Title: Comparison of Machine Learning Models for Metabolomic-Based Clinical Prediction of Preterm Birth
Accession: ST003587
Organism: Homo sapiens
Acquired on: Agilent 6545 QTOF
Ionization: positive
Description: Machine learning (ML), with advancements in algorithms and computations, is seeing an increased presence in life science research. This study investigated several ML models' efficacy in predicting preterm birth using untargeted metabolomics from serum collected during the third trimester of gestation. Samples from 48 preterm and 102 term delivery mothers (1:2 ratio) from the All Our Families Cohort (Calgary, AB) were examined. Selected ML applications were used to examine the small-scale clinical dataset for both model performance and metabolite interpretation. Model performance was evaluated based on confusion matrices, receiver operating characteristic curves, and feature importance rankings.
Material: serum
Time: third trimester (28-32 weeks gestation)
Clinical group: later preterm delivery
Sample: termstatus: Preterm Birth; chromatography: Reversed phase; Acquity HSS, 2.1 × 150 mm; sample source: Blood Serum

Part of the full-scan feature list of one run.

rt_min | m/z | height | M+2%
4.71 | 163.549 | 4.3e3 | -
4.71 | 283.151 | 3.4e3 | -
4.71 | 728.413 | 2.1e3 | -
4.71 | 699.440 | 1.7e3 | -
4.71 | 291.080 | 1.5e3 | -
4.71 | 213.073 | 1.3e3 | -
4.71 | 727.410 | 1.2e3 | -
4.71 | 559.263 | 1.1e3 | -
4.71 | 285.064 | 1.1e3 | -
4.71 | 189.057 | 7.3e2 | -
4.71 | 473.192 | 7.2e2 | -
4.71 | 532.302 | 7.0e2 | -
4.71 | 166.086 | 6.9e2 | -
4.71 | 264.143 | 6.3e2 | -
4.71 | 888.515 | 6.1e2 | -
4.71 | 720.912 | 6.1e2 | -
4.71 | 103.054 | 4.2e3 | -
4.71 | 386.204 | 3.5e3 | -
4.71 | 397.158 | 1.5e3 | -
4.71 | 625.301 | 6.3e2 | -
4.71 | 564.354 | 6.1e2 | -
4.72 | 569.313 | 4.4e3 | -
4.72 | 783.946 | 2.1e3 | -
4.72 | 775.444 | 2.0e3 | -
4.72 | 782.944 | 1.0e3 | -
4.72 | 357.117 | 8.7e2 | -
4.72 | 91.054 | 8.4e2 | -
4.72 | 735.921 | 7.8e2 | -
4.72 | 708.916 | 6.5e2 | -
4.73 | 452.735 | 8.1e2 | -
4.73 | 697.926 | 6.8e2 | -
4.73 | 678.882 | 6.7e2 | -
4.73 | 726.414 | 9.4e2 | -
4.73 | 734.421 | 7.3e2 | -
4.74 | 219.098 | 2.5e3 | -
4.74 | 587.335 | 1.1e3 | -
4.74 | 783.444 | 9.3e2 | -
4.74 | 774.942 | 1.8e3 | -
4.74 | 461.218 | 1.7e3 | -
4.74 | 597.766 | 1.1e3 | -
4.74 | 320.463 | 1.0e3 | -
4.75 | 677.397 | 3.5e3 | -
4.75 | 921.429 | 2.1e3 | -
4.75 | 216.099 | 1.1e3 | -
4.75 | 608.756 | 8.6e2 | -
4.75 | 411.495 | 8.1e2 | -
4.75 | 845.489 | 7.6e2 | -
4.75 | 238.143 | 6.9e2 | -
4.75 | 733.423 | 8.9e2 | -
4.75 | 480.191 | 7.2e2 | -
4.75 | 576.348 | 6.2e2 | -
4.76 | 525.739 | 2.6e3 | -
4.76 | 383.129 | 2.4e3 | -
4.76 | 363.477 | 2.0e3 | -
4.76 | 592.344 | 1.4e3 | -
4.76 | 416.749 | 7.6e2 | -
4.76 | 587.836 | 7.3e2 | -
4.76 | 343.135 | 7.1e2 | -
4.76 | 253.140 | 6.3e2 | -
4.76 | 544.712 | 1.1e3 | -
4.76 | 643.371 | 8.4e2 | -
4.76 | 861.995 | 7.8e2 | -
4.77 | 830.476 | 2.1e3 | -
4.77 | 839.480 | 1.9e3 | -
4.77 | 678.395 | 1.5e3 | -
4.77 | 251.174 | 1.3e3 | -
4.77 | 536.729 | 9.7e2 | -
4.77 | 670.881 | 8.5e2 | -
4.77 | 810.505 | 6.4e2 | -
4.78 | 834.497 | 3.3e3 | -
4.78 | 126.091 | 1.8e3 | -
4.78 | 554.249 | 1.3e3 | -
4.78 | 495.275 | 6.4e2 | -
4.78 | 255.120 | 2.4e3 | -
4.78 | 414.234 | 1.6e3 | -
4.78 | 405.758 | 1.5e3 | -
4.78 | 698.404 | 1.1e3 | -
4.78 | 382.484 | 1.0e3 | -
4.78 | 894.014 | 9.2e2 | -
4.78 | 218.115 | 7.1e2 | -
4.78 | 424.732 | 6.1e2 | -
4.79 | 840.483 | 8.5e2 | -
4.79 | 131.001 | 7.6e2 | -
4.79 | 838.480 | 1.1e3 | -
4.79 | 642.869 | 9.8e2 | -
4.79 | 846.988 | 7.5e2 | -
4.79 | 449.837 | 6.6e2 | -
4.80 | 789.462 | 1.3e3 | -
4.80 | 666.270 | 1.2e3 | -
4.80 | 917.527 | 8.5e2 | -
4.80 | 790.456 | 7.4e2 | -
4.80 | 306.205 | 2.9e3 | -
4.80 | 432.707 | 1.9e3 | -
4.80 | 895.015 | 1.4e3 | -
4.80 | 655.278 | 1.1e3 | -
4.80 | 887.013 | 1.1e3 | -
4.80 | 791.998 | 1.0e3 | -
4.80 | 886.389 | 6.8e2 | -
4.81 | 391.192 | 1.3e3 | -
4.81 | 161.057 | 9.9e2 | -
